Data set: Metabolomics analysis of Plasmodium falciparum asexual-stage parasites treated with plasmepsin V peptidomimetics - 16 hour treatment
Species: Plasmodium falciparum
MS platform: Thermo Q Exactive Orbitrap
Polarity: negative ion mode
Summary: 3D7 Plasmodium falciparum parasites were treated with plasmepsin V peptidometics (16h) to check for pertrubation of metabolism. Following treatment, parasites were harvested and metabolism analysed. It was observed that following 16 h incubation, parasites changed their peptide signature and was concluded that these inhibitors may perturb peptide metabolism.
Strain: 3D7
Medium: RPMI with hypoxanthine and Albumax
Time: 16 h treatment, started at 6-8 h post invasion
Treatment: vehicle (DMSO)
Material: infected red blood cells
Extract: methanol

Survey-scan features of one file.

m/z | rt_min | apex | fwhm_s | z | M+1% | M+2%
519.154 | 10.49 | 4.7e6 | 18 | 1 | 23 | -
735.272 | 10.49 | 3.0e6 | 12 | 1 | 30 | 20
237.111 | 10.49 | 2.5e6 | 13 | - | - | -
277.084 | 10.49 | 1.7e6 | 21 | - | - | -
603.137 | 10.49 | 1.6e6 | 21 | - | - | -
779.237 | 10.49 | 7.8e5 | 15 | - | - | -
995.354 | 10.49 | 7.1e5 | 12 | - | - | -
387.046 | 10.49 | 5.0e5 | 17 | - | - | -
497.172 | 10.51 | 2.2e7 | 16 | 1 | 20 | 11
303.063 | 10.51 | 2.5e6 | 22 | - | - | -
757.255 | 10.51 | 1.9e6 | 14 | 1 | 34 | 24
237.091 | 10.52 | 4.4e8 | 16 | 1 | 9 | 4
475.190 | 10.52 | 3.4e7 | 12 | 1 | 22 | 11
136.007 | 10.52 | 6.0e5 | 16 | - | - | -
299.092 | 10.54 | 1.1e7 | 17 | 1 | 11 | -
713.291 | 10.54 | 1.9e6 | 11 | 1 | 33 | 22
951.388 | 10.54 | 7.3e5 | 8 | 1 | 26 | -
973.371 | 10.54 | 4.3e5 | 9 | - | - | -
996.356 | 10.54 | 3.7e5 | 7 | - | - | -
478.190 | 10.55 | 6.6e5 | 12 | - | - | -
237.136 | 10.57 | 1.9e6 | 16 | - | - | -
93.973 | 10.57 | 5.6e5 | 7 | - | - | -
301.088 | 10.58 | 4.9e5 | 16 | - | - | -
237.044 | 10.60 | 1.3e6 | 14 | - | - | -
237.144 | 10.60 | 7.1e5 | 4 | - | - | -
259.129 | 10.60 | 4.9e5 | 16 | - | - | -
322.069 | 10.68 | 4.6e5 | 9 | - | - | -
146.046 | 10.69 | 8.4e5 | 15 | - | - | -
471.002 | 10.71 | 5.2e5 | 10 | 1 | 15 | -
740.496 | 10.74 | 1.1e6 | 10 | 1 | 42 | 13
514.324 | 10.77 | 7.4e6 | 15 | 1 | 28 | 5
178.072 | 10.77 | 9.9e5 | 15 | 1 | 9 | -
130.087 | 10.79 | 9.4e6 | 16 | 1 | 7 | -
188.939 | 10.82 | 3.1e6 | 86 | 1 | 3 | 2
228.932 | 10.93 | 2.5e6 | 96 | 1 | 3 | 2
334.896 | 10.93 | 1.6e6 | 82 | - | - | -
206.950 | 10.93 | 1.5e6 | 97 | 1 | 3 | -
162.960 | 10.93 | 6.6e5 | 64 | - | - | -
146.966 | 10.94 | 1.8e6 | 15 | - | - | -
484.850 | 10.98 | 3.7e5 | 73 | 1 | 16 | -
506.832 | 10.99 | 7.3e5 | 72 | 1 | 8 | 4
312.914 | 10.99 | 6.5e5 | 90 | - | - | -
400.868 | 11.01 | 2.5e6 | 71 | - | - | -
347.886 | 11.01 | 9.6e5 | 57 | 1 | 8 | -
612.798 | 11.01 | 8.2e5 | 58 | 1 | 10 | 4
367.882 | 11.01 | 7.2e5 | 56 | - | - | -
294.904 | 11.03 | 1.6e6 | 82 | - | - | -
824.727 | 11.04 | 6.4e5 | 54 | 1 | 12 | -
440.860 | 11.06 | 7.9e5 | 73 | - | - | -
188.036 | 11.17 | 4.3e5 | 15 | 1 | 9 | 5
148.044 | 11.20 | 3.2e6 | 15 | 1 | 5 | 5
232.026 | 11.20 | 3.9e5 | 16 | - | - | -
203.083 | 11.30 | 1.5e6 | 17 | 1 | 13 | 1
222.098 | 11.66 | 4.7e5 | 16 | 1 | 7 | -
166.054 | 11.83 | 1.8e6 | 189 | - | - | -
149.046 | 12.00 | 5.3e5 | 21 | 1 | 6 | -
116.072 | 12.09 | 2.2e6 | 16 | 1 | 6 | -
177.041 | 12.21 | 4.5e6 | 29 | 1 | 6 | 1
114.056 | 12.34 | 1.2e6 | 17 | 1 | 7 | -
226.165 | 12.35 | 4.5e5 | 160 | 1 | 11 | -
290.088 | 12.37 | 1.0e6 | 21 | 1 | 13 | 3
513.329 | 12.39 | 2.1e6 | 145 | - | - | -
236.078 | 12.47 | 4.6e5 | 16 | 1 | 8 | 2
451.329 | 12.56 | 3.5e6 | 147 | - | - | -
287.052 | 12.56 | 1.4e6 | 15 | 1 | 11 | 3
135.030 | 12.66 | 2.8e6 | 18 | 1 | 5 | 1
222.098 | 12.66 | 7.9e5 | 16 | 1 | 9 | -
253.086 | 12.66 | 5.2e5 | 14 | 1 | 9 | -
320.092 | 12.68 | 6.5e5 | 15 | 1 | 13 | 3
739.499 | 12.76 | 7.5e5 | 158 | - | - | -
452.332 | 12.77 | 9.9e5 | 146 | - | - | -
180.067 | 12.79 | 5.6e6 | 16 | 1 | 11 | 1
677.499 | 12.79 | 8.1e5 | 155 | 1 | 44 | -
242.041 | 12.79 | 6.9e5 | 20 | 1 | 12 | -
383.122 | 12.79 | 4.4e5 | 12 | 1 | 23 | -
202.049 | 12.81 | 1.4e6 | 17 | 1 | 9 | 1
308.013 | 12.82 | 4.9e5 | 21 | 1 | 12 | -
179.056 | 12.85 | 7.6e6 | 29 | 1 | 6 | 1
191.056 | 12.85 | 1.4e6 | 16 | 1 | 8 | 1
100.986 | 12.94 | 5.4e5 | 12 | - | - | -
156.943 | 13.10 | 4.2e5 | 77 | - | - | -
290.088 | 13.15 | 1.9e6 | 15 | 1 | 12 | 2
204.913 | 13.23 | 6.4e5 | 31 | - | - | -
100.986 | 13.23 | 4.5e5 | 5 | - | - | -
220.887 | 13.36 | 4.7e5 | 24 | 1 | 3 | 15
346.056 | 13.44 | 2.4e6 | 15 | 1 | 11 | 2
318.077 | 13.48 | 4.0e5 | 17 | - | - | -
165.019 | 13.54 | 2.1e6 | 87 | 1 | 11 | 1
700.059 | 13.56 | 6.0e5 | 14 | 1 | 26 | 13
578.010 | 13.56 | 5.0e5 | 13 | 1 | 26 | 11
662.103 | 13.57 | 1.2e7 | 14 | 1 | 27 | 6
540.052 | 13.57 | 2.3e6 | 14 | 1 | 18 | 5
98.967 | 13.62 | 5.9e5 | 5 | - | - | -
219.028 | 13.67 | 5.9e5 | 15 | - | - | -
377.130 | 13.67 | 5.5e5 | 14 | 1 | 15 | -
698.081 | 13.68 | 4.4e5 | 12 | 1 | 31 | -
181.072 | 13.72 | 1.7e7 | 17 | 1 | 7 | 1
255.005 | 13.73 | 3.9e5 | 10 | - | - | -
98.967 | 13.75 | 2.5e6 | 7 | - | - | -
134.895 | 13.78 | 7.1e5 | 47 | - | - | -
